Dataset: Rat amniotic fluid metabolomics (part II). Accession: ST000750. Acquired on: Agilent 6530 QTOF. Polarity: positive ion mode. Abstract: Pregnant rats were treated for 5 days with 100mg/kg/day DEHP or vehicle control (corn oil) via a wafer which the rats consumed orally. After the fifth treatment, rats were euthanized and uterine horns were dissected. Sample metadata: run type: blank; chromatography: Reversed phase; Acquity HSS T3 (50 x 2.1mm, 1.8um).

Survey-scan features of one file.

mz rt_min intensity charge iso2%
476.314 23.97 1.5e4 1 -
788.025 23.97 8.7e3 2 -
776.029 23.97 6.5e3 1 -
840.511 23.97 6.2e3 1 -
796.521 23.97 4.1e3 2 -
759.550 23.98 6.5e3 - -
783.541 23.98 6.3e3 - -
413.243 23.98 6.2e3 2 -
752.039 23.98 5.8e3 1 -
758.023 23.98 5.8e3 - -
759.026 23.98 4.6e3 1 -
728.554 23.98 4.2e3 - -
399.759 23.98 4.0e3 - -
594.485 23.98 3.8e3 - -
783.026 23.98 3.8e3 - -
400.765 23.99 1.9e4 2 -
380.251 23.99 1.4e4 2 -
401.763 23.99 9.6e3 2 -
381.251 23.99 6.7e3 2 -
732.033 23.99 8.8e3 2 -
380.751 23.99 5.5e3 - -
792.551 23.99 5.0e3 - -
184.074 24.00 3.7e3 - -
799.522 24.05 7.6e3 2 -
770.024 24.05 5.0e3 1 -
764.040 24.05 4.2e3 - -
749.035 24.06 1.9e4 2 -
787.527 24.06 1.8e4 2 -
831.572 24.06 6.6e3 - -
478.330 24.07 1.1e4 1 -
852.547 24.07 4.8e3 1 28
755.032 24.07 4.7e3 2 -
793.538 24.07 4.4e3 - -
796.529 24.07 3.7e3 - -
768.553 24.08 2.7e4 1 -
790.534 24.08 1.6e4 1 -
403.755 24.08 1.0e4 2 -
812.536 24.08 8.4e3 2 -
724.534 24.08 5.5e3 2 -
782.024 24.08 3.6e3 - -
